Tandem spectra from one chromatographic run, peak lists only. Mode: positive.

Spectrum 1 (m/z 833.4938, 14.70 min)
strong (>30%): 389.2315 407.2407 779.4797
medium (5-30%): 267.2085 285.2160 375.2506 390.2361 393.2607 408.2469 780.4580

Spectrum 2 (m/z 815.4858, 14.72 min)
strong (>30%): 389.2304 407.2386
medium (5-30%): 267.2101 269.2266 285.2216 303.2429 371.2294 390.2369 391.2451 408.2408

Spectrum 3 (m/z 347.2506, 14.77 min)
strong (>30%): 81.0688 93.0701 95.0851 107.0847 109.1000 119.0844 121.1008 133.1001 147.1159 269.2260

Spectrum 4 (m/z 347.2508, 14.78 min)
strong (>30%): 81.0696 93.0694 95.0860 107.0844 109.1003 119.0848 121.1009 133.1009 135.1157 269.2265

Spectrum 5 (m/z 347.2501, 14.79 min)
strong (>30%): 81.0693 93.0692 95.0851 109.1006 119.0849 121.1008 133.1013 135.1152 147.1146 269.2294

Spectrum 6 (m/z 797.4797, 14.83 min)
strong (>30%): 267.2104 285.2225 389.2302
medium (5-30%): 173.1317 269.2351 303.2235 371.2187 390.2370 391.2385 407.2409

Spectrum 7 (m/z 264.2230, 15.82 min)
strong (>30%): 121.1001
medium (5-30%): 60.0435 81.0689 93.0689 95.0839 107.0839 109.0988 122.1017 149.1288 205.1936

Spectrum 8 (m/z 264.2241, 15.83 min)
strong (>30%): 121.1004
medium (5-30%): 60.0446 81.0702 93.0709 95.0874 107.0838 109.1030 122.1035 149.1326 205.1916

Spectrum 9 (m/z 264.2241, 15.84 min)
strong (>30%): 81.0688 121.1005
medium (5-30%): 60.0442 93.0695 95.0852 107.0850 109.1000 122.1038 149.1321 205.1940

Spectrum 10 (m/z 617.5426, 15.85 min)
strong (>30%): 109.1012 273.2558 291.2664
medium (5-30%): 95.0850 123.1155 149.1307 165.1607 177.1625 217.1902 292.2704

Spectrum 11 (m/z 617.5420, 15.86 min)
strong (>30%): 109.1006 291.2659
medium (5-30%): 81.0693 95.0846 123.1152 149.1306 163.1470 177.1624 273.2560 292.2693

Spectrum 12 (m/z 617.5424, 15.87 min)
strong (>30%): 109.1003 273.2561 291.2666
medium (5-30%): 95.0852 123.1169 137.1312 149.1317 163.1473 177.1626 292.2708

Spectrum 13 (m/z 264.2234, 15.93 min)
strong (>30%): 121.1005
medium (5-30%): 60.0437 81.0687 93.0693 95.0857 107.0844 109.1002 122.1045 149.1311 205.1937

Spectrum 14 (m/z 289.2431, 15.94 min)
strong (>30%): 81.0687 95.0848 109.1005
medium (5-30%): 67.0537 69.0686 93.0691 107.0854 121.0997 123.1178 135.1159

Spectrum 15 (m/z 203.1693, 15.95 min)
strong (>30%): 81.0688 91.0560 93.0696 95.0850 105.0684 109.1018 119.0862 121.1001 133.1012 147.1160

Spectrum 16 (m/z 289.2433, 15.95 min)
strong (>30%): 81.0692 95.0852 107.0839 109.0999
medium (5-30%): 69.0682 93.0714 121.1008 123.1167 135.1156 149.1325

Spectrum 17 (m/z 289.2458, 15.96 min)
strong (>30%): 81.0695 93.0679 95.0853 109.1001 123.1157
medium (5-30%): 67.0533 69.0688 107.0839 121.1004 149.1321

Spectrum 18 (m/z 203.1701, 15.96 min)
strong (>30%): 81.0701 91.0533 93.0688 95.0854 105.0686 119.0843 133.1019 147.1162
medium (5-30%): 107.0864 121.1009

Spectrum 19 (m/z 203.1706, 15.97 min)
strong (>30%): 91.0537 93.0679 95.0835 105.0698 119.0850 133.0998 147.1162
medium (5-30%): 79.0532 81.0693 107.0874

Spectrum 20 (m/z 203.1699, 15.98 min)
strong (>30%): 91.0539 105.0696 119.0846 147.1168
medium (5-30%): 81.0694 93.0702 95.0836 107.0877 133.0998 161.1301

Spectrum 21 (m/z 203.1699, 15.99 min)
strong (>30%): 91.0535 95.0857 105.0695 119.0859 147.1170
medium (5-30%): 81.0707 93.0701 107.0848 109.1006 133.1000

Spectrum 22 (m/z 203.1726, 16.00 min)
strong (>30%): 91.0528 105.0687 119.0835 133.1007 147.1160
medium (5-30%): 81.0697 93.0693 95.0836 107.0830 109.0995

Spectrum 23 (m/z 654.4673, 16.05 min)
strong (>30%): 301.2116 336.2516
medium (5-30%): 302.2211 318.2461 319.2314
weak (<5%): 189.1697

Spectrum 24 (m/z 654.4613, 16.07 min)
strong (>30%): 301.2137 318.2404 336.2546
medium (5-30%): 302.2160 319.2437 337.2601 599.1062
weak (<5%): 189.1610

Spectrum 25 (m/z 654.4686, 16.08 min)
strong (>30%): 301.2156 336.2521
medium (5-30%): 95.1246 302.2185 318.2387 318.3116 319.2379 320.2985 337.2538 337.3103

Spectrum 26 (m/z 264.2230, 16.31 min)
strong (>30%): 121.1016
medium (5-30%): 60.0433 81.0700 93.0673 95.0846 107.0855 109.1026 135.1156 149.1330 205.1908

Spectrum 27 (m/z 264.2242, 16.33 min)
strong (>30%): 81.0701 121.1011
medium (5-30%): 93.0697 95.0808 107.0853 109.0996 122.1043 123.1152 149.1334 205.1949

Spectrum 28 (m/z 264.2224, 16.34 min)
strong (>30%): 121.1005
medium (5-30%): 60.0434 69.0684 81.0678 83.0504 93.0691 107.0825 109.0994 149.1330 205.1916

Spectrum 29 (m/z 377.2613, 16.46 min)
strong (>30%): 81.0692 95.0855 107.0849 109.1012 121.0996 123.1181 135.1142 137.1310 149.1325 273.2550

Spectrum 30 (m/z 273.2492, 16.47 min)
strong (>30%): 81.0690 93.0695 95.0859 107.0846 109.1004 121.1022 123.1158 135.1160 149.1313 163.1469

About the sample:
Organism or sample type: Eremophila galeata
MS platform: micrOTOF-Q II
Study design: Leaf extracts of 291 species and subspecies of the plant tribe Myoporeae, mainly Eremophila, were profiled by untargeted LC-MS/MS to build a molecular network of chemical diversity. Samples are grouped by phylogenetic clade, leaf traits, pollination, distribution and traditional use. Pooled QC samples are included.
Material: leaf extract
Setting: eremean
Phylogenetic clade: h11
Study: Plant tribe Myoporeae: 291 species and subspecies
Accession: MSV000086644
